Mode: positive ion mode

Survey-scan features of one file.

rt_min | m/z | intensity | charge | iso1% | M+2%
1.67 | 118.091 | 1.1e1 | - | - | -
1.67 | 229.957 | 1.0e1 | - | - | -
1.69 | 143.965 | 1.8e1 | - | - | -
1.70 | 119.047 | 5.1e0 | - | - | -
1.71 | 101.043 | 1.4e1 | - | - | -
1.71 | 149.951 | 8.5e0 | - | - | -
1.73 | 211.971 | 1.4e1 | - | - | -
1.73 | 386.092 | 6.1e0 | - | - | -
1.73 | 142.970 | 1.1e1 | - | - | -
1.74 | 120.065 | 1.1e1 | - | - | -
1.75 | 138.997 | 1.5e1 | - | - | -
1.76 | 158.967 | 7.8e1 | - | - | -
1.78 | 121.065 | 5.4e1 | - | - | -
1.78 | 145.942 | 9.9e0 | - | - | -
1.78 | 215.003 | 8.7e0 | - | - | -
1.78 | 166.066 | 1.1e2 | - | - | -
1.79 | 125.058 | 7.1e0 | - | - | -
1.81 | 158.962 | 6.7e1 | - | - | -
1.83 | 229.159 | 7.5e1 | - | - | -
1.83 | 141.962 | 7.4e1 | - | - | -
1.83 | 158.972 | 6.8e1 | - | - | -
1.84 | 113.033 | 1.7e1 | - | - | -
1.84 | 130.969 | 2.6e1 | - | - | -
1.84 | 111.021 | 1.8e1 | - | - | -
1.85 | 230.993 | 2.0e1 | - | - | -
1.86 | 141.012 | 1.4e1 | - | - | -
1.87 | 113.971 | 3.0e1 | - | - | -
1.87 | 147.050 | 3.0e1 | - | - | -
1.88 | 614.171 | 7.7e1 | - | - | -
1.88 | 166.053 | 2.7e1 | - | - | -
1.89 | 289.981 | 8.2e1 | - | - | -
1.90 | 215.024 | 1.4e1 | - | - | -
1.98 | 139.026 | 1.2e1 | - | - | -
1.99 | 129.041 | 1.2e1 | - | - | -
2.00 | 229.160 | 6.7e1 | - | - | -
2.00 | 129.050 | 1.6e1 | - | - | -
2.00 | 157.998 | 1.5e1 | - | - | -
2.00 | 130.029 | 8.7e0 | - | - | -
2.02 | 152.057 | 2.9e1 | - | - | -
2.03 | 133.106 | 9.9e1 | - | - | -
2.03 | 447.199 | 1.0e1 | - | - | -
2.04 | 516.282 | 1.2e1 | - | - | -
2.05 | 284.106 | 1.0e2 | - | - | -
2.06 | 113.966 | 2.6e1 | - | - | -
2.06 | 137.052 | 2.4e1 | - | - | -
2.07 | 119.059 | 6.1e0 | - | - | -
2.10 | 171.047 | 1.6e1 | - | - | -
2.10 | 379.101 | 4.5e0 | - | - | -
2.11 | 141.967 | 7.4e1 | - | - | -
2.11 | 158.004 | 1.5e1 | - | - | -
2.11 | 236.927 | 5.1e0 | - | - | -
2.13 | 111.027 | 3.9e1 | - | - | -
2.14 | 182.084 | 6.1e0 | - | - | -
2.15 | 151.045 | 8.0e0 | - | - | -
2.15 | 267.100 | 7.1e0 | - | - | -
2.15 | 297.054 | 6.1e0 | - | - | -
2.16 | 483.103 | 7.1e0 | - | - | -
2.17 | 123.045 | 1.4e1 | - | - | -
2.18 | 145.049 | 1.6e1 | - | - | -
2.20 | 113.964 | 2.9e1 | - | - | -
2.22 | 158.969 | 1.1e2 | - | - | -
2.22 | 141.962 | 6.4e1 | - | - | -
2.22 | 143.040 | 9.6e0 | - | - | -
2.24 | 130.969 | 5.1e1 | - | - | -
2.25 | 160.082 | 6.1e1 | - | - | -
2.26 | 275.116 | 9.1e1 | - | - | -
2.26 | 174.542 | 5.1e0 | - | - | -
2.28 | 206.109 | 3.2e1 | - | - | -
2.30 | 141.967 | 5.5e1 | - | - | -
2.31 | 141.056 | 3.0e1 | - | - | -
2.32 | 109.025 | 9.1e0 | - | - | -
2.33 | 158.965 | 1.2e2 | - | - | -
2.33 | 102.020 | 9.7e0 | - | - | -
2.38 | 186.963 | 4.5e1 | - | - | -
2.38 | 101.065 | 7.1e0 | - | - | -
2.39 | 113.965 | 3.2e1 | - | - | -
2.40 | 101.043 | 1.1e1 | - | - | -
2.40 | 179.077 | 9.7e0 | - | - | -
2.41 | 158.968 | 1.2e2 | - | - | -
2.41 | 158.012 | 2.3e1 | - | - | -
2.41 | 139.027 | 1.3e1 | - | - | -
2.44 | 141.957 | 3.2e1 | - | - | -
2.45 | 115.970 | 4.1e0 | - | - | -
2.46 | 113.970 | 3.8e1 | - | - | -
2.46 | 171.997 | 1.6e1 | - | - | -
2.46 | 130.064 | 8.1e0 | - | - | -
2.46 | 142.962 | 7.0e0 | - | - | -
2.47 | 130.971 | 6.3e1 | - | - | -
2.48 | 141.962 | 5.2e1 | - | - | -
2.50 | 111.024 | 3.2e1 | - | - | -
2.50 | 111.973 | 7.1e0 | - | - | -
2.51 | 307.071 | 1.2e1 | - | - | -
2.52 | 141.966 | 5.5e1 | - | - | -
2.55 | 121.091 | 1.0e2 | - | - | -
2.55 | 149.061 | 5.4e1 | - | - | -
2.55 | 107.053 | 1.2e1 | - | - | -
2.55 | 338.111 | 6.3e1 | - | - | -
2.55 | 168.095 | 2.3e1 | - | - | -
2.57 | 130.974 | 5.6e1 | - | - | -
2.57 | 435.170 | 4.1e1 | - | - | -
2.57 | 172.009 | 1.5e1 | - | - | -
2.57 | 149.958 | 1.1e1 | - | - | -
2.59 | 113.969 | 3.2e1 | - | - | -
2.60 | 101.050 | 9.1e0 | - | - | -
2.61 | 100.511 | 7.1e0 | - | - | -
2.63 | 368.138 | 3.9e1 | - | - | -
2.64 | 339.062 | 2.6e1 | - | - | -
2.64 | 128.952 | 2.6e1 | - | - | -
2.65 | 155.038 | 7.7e1 | - | - | -
2.65 | 110.016 | 1.3e1 | - | - | -
2.66 | 119.045 | 5.1e0 | - | - | -
2.66 | 261.049 | 7.4e1 | - | - | -
2.68 | 141.964 | 5.2e1 | - | - | -
2.68 | 111.987 | 7.1e0 | - | - | -
2.70 | 154.982 | 1.3e1 | - | - | -
2.74 | 130.969 | 6.3e1 | - | - | -
2.74 | 112.017 | 1.2e1 | - | - | -
2.75 | 447.154 | 3.3e1 | - | - | -
2.75 | 101.062 | 4.5e0 | - | - | -
2.76 | 141.965 | 5.2e1 | - | - | -
2.77 | 128.959 | 3.1e1 | - | - | -
2.77 | 180.064 | 1.7e1 | - | - | -
2.77 | 102.028 | 1.3e1 | - | - | -
2.78 | 130.973 | 5.9e1 | - | - | -
2.78 | 113.970 | 3.1e1 | - | - | -
2.79 | 156.969 | 2.2e1 | - | - | -
2.79 | 424.151 | 2.1e1 | - | - | -
2.81 | 111.024 | 4.9e1 | - | - | -
2.81 | 149.975 | 8.1e0 | - | - | -
2.82 | 141.968 | 6.0e1 | - | - | -
2.82 | 202.955 | 2.2e1 | - | - | -
2.82 | 501.153 | 8.1e0 | - | - | -
2.82 | 129.055 | 6.1e0 | - | - | -
2.83 | 131.978 | 9.1e0 | - | - | -
2.84 | 303.095 | 1.0e1 | - | - | -
2.84 | 117.939 | 4.1e0 | - | - | -
2.85 | 112.020 | 1.2e1 | - | - | -
2.86 | 143.044 | 4.1e0 | - | - | -
2.87 | 185.018 | 1.2e1 | - | - | -
2.88 | 101.044 | 1.1e1 | - | - | -
2.88 | 111.515 | 4.3e0 | - | - | -
2.91 | 379.161 | 1.0e1 | - | - | -
2.91 | 399.103 | 8.1e0 | - | - | -
2.92 | 310.084 | 7.6e0 | - | - | -
2.92 | 153.965 | 5.1e0 | - | - | -
2.93 | 477.178 | 1.6e1 | - | - | -
2.93 | 321.138 | 2.4e1 | - | - | -
2.93 | 110.019 | 1.3e1 | - | - | -
2.93 | 143.952 | 8.1e0 | - | - | -
2.95 | 139.018 | 9.6e0 | - | - | -
2.98 | 129.035 | 1.2e1 | - | - | -
2.99 | 221.071 | 7.1e0 | - | - | -
2.99 | 139.996 | 6.1e0 | - | - | -
2.99 | 347.152 | 5.1e0 | - | - | -
3.00 | 159.965 | 1.7e1 | - | - | -
3.00 | 101.048 | 1.0e1 | - | - | -
3.01 | 110.019 | 1.6e1 | - | - | -
3.01 | 365.247 | 4.1e0 | - | - | -
3.02 | 130.973 | 6.6e1 | - | - | -
3.02 | 111.024 | 5.2e1 | - | - | -
3.02 | 145.935 | 8.0e0 | - | - | -
3.03 | 141.062 | 1.2e1 | - | - | -
3.04 | 157.031 | 6.1e0 | - | - | -
3.04 | 450.105 | 5.1e0 | - | - | -
3.04 | 234.959 | 8.1e0 | - | - | -
3.07 | 111.025 | 4.7e1 | - | - | -
3.08 | 169.054 | 4.0e1 | - | - | -
3.08 | 137.060 | 4.1e0 | - | - | -
3.09 | 198.003 | 1.6e1 | - | - | -
3.09 | 102.093 | 6.9e0 | - | - | -
3.13 | 113.968 | 2.8e1 | - | - | -
3.15 | 143.959 | 1.3e1 | - | - | -
3.15 | 110.019 | 1.4e1 | - | - | -
3.17 | 145.958 | 8.0e0 | - | - | -
3.18 | 441.092 | 4.8e1 | - | - | -
3.18 | 129.048 | 1.0e1 | - | - | -
3.20 | 114.975 | 1.1e1 | - | - | -
3.20 | 128.960 | 2.6e1 | - | - | -
3.22 | 100.513 | 8.1e0 | - | - | -
3.26 | 158.009 | 2.4e1 | - | - | -
3.26 | 102.020 | 1.2e1 | - | - | -
3.26 | 113.975 | 2.8e1 | - | - | -
3.27 | 190.101 | 1.0e1 | - | - | -
3.27 | 130.008 | 1.0e1 | - | - | -
3.30 | 339.101 | 8.5e1 | - | - | -
3.31 | 141.957 | 2.7e1 | - | - | -
3.32 | 113.967 | 3.4e1 | - | - | -
3.34 | 265.150 | 6.0e1 | - | - | -
3.35 | 758.246 | 5.2e1 | - | - | -
3.36 | 686.242 | 1.0e1 | - | - | -
3.37 | 375.162 | 1.9e1 | - | - | -
3.38 | 110.019 | 2.0e1 | - | - | -
3.38 | 159.960 | 1.7e1 | - | - | -
3.38 | 119.049 | 5.1e0 | - | - | -
3.39 | 128.961 | 2.6e1 | - | - | -
3.42 | 121.031 | 5.6e1 | - | - | -
3.43 | 303.135 | 1.1e1 | - | - | -
3.44 | 127.046 | 1.0e1 | - | - | -
3.45 | 102.029 | 8.1e0 | - | - | -
3.47 | 159.967 | 1.6e1 | - | - | -
